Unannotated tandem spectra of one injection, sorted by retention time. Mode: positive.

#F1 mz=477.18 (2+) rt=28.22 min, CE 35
252.14	44
253.02	640
254.08	55
458.65	29
459.34	26
698.43	44
699.52	55
700.47	245
701.35	999
702.29	243

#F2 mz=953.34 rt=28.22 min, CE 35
700.45	235
701.32	999
702.15	23

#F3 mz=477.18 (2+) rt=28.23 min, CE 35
235.17	11
253.09	487
254.13	12
441.27	21
459.21	60
700.69	95
701.34	999
702.27	97

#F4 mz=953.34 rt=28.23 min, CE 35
700.53	51
701.39	549
702.31	999
935.35	25

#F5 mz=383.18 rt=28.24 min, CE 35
189.15	59
217.21	374
235.11	357
245.04	109
253.11	59
319.08	168
337.17	390
347.22	121
365.09	999
374.22	51

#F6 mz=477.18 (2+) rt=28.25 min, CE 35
252.16	44
253.13	599
254.06	32
441.14	24
459.20	51
698.33	35
699.51	63
700.45	227
701.27	999
702.29	214

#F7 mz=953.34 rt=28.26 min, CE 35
700.48	245
701.32	999
702.36	16
934.22	14
935.33	15

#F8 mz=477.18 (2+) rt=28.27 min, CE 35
253.04	417
254.11	12
441.28	35
459.12	94
701.25	999
702.26	110

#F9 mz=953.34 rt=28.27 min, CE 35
700.47	64
701.25	375
702.29	999
703.32	11
893.51	12
918.39	12
935.21	27
936.32	29

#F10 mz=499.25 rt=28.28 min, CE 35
229.21	135
299.23	214
327.22	141
355.26	620
371.31	119
401.30	213
425.17	265
463.33	139
480.64	233
481.29	999

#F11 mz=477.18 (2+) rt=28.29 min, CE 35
252.03	42
253.07	642
441.36	36
458.16	31
459.18	111
698.44	42
699.48	45
700.53	240
701.31	999
702.36	121

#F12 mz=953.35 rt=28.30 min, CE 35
701.18	999
702.25	13
934.34	15
935.38	12

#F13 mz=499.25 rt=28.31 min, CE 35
229.21	102
271.17	98
299.24	246
327.12	118
337.18	138
355.25	624
401.29	202
425.17	271
463.31	165
481.18	999

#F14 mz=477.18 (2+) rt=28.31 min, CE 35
253.10	426
254.18	13
431.10	11
441.19	33
458.63	10
459.27	97
701.24	999
702.30	137

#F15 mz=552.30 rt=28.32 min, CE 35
229.18	34
355.24	999
481.24	27
498.75	168
499.39	432
516.39	39
517.25	80
534.16	60
542.68	23
543.59	16

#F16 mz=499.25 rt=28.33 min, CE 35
299.17	194
309.17	148
337.30	156
355.23	715
371.26	126
401.23	581
425.16	222
463.12	198
480.29	206
481.22	999

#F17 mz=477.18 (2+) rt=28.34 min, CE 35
253.00	268
431.25	18
441.26	47
458.12	31
459.20	166
467.65	26
699.58	19
700.48	242
701.34	999
702.23	18

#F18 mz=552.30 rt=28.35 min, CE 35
201.21	19
229.19	32
355.20	999
481.24	32
499.12	634
516.36	31
517.10	72
534.09	53
542.89	17

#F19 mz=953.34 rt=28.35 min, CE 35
700.60	104
701.26	999
702.29	12
917.02	21
921.00	11
934.06	20
935.21	56

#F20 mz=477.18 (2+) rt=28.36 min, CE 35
253.10	447
254.17	16
345.26	11
441.15	38
458.61	28
459.25	150
460.27	14
468.27	17
701.23	999
702.29	159

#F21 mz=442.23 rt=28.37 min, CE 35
247.06	226
248.92	697
275.29	182
276.00	306
317.02	232
350.83	999
353.95	165
368.88	572
423.30	216
424.59	300

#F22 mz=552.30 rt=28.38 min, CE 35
201.14	18
229.26	31
355.22	999
481.25	27
498.58	75
499.19	549
516.71	56
517.32	37
534.34	44
542.91	17

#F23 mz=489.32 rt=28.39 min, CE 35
149.02	37
305.25	52
323.15	117
341.16	44
359.19	25
435.21	22
453.16	182
471.11	999

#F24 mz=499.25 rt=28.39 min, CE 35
229.25	174
299.22	300
327.23	169
337.22	159
355.23	910
371.27	184
401.19	247
425.19	393
463.21	186
481.17	999

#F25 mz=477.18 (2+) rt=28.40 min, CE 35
252.06	25
253.16	289
347.21	18
441.40	32
458.51	42
459.21	229
467.48	27
468.17	22
700.30	242
701.30	999

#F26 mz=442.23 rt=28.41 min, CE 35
247.05	211
248.83	673
275.23	173
275.94	319
294.00	128
316.90	318
350.87	999
354.06	162
368.81	576
424.70	158

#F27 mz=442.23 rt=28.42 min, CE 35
249.00	603
250.05	308
276.05	491
316.81	300
350.95	999
351.89	735
355.07	272
368.89	534
369.94	432
425.42	362

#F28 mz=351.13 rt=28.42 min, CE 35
115.03	29
143.06	83
201.09	624
229.16	73
247.10	263
265.13	35
307.11	33
315.02	52
322.92	32
333.12	999

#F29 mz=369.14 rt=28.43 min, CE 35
143.06	67
171.02	18
201.14	155
219.09	34
247.02	166
323.16	20
332.99	105
350.41	251
351.05	999
360.06	87

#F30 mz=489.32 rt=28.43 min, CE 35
149.11	29
305.25	46
323.13	125
341.15	49
359.07	15
435.30	30
441.20	34
453.12	237
459.12	13
471.10	999

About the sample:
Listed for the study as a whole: Physcomitrium patens, blank sample
Acquired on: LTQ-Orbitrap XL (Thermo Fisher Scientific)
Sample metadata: strain: Gransden; organism: Physcomitrium patens; treatment: 15N treatment; tissue: gametophore
Data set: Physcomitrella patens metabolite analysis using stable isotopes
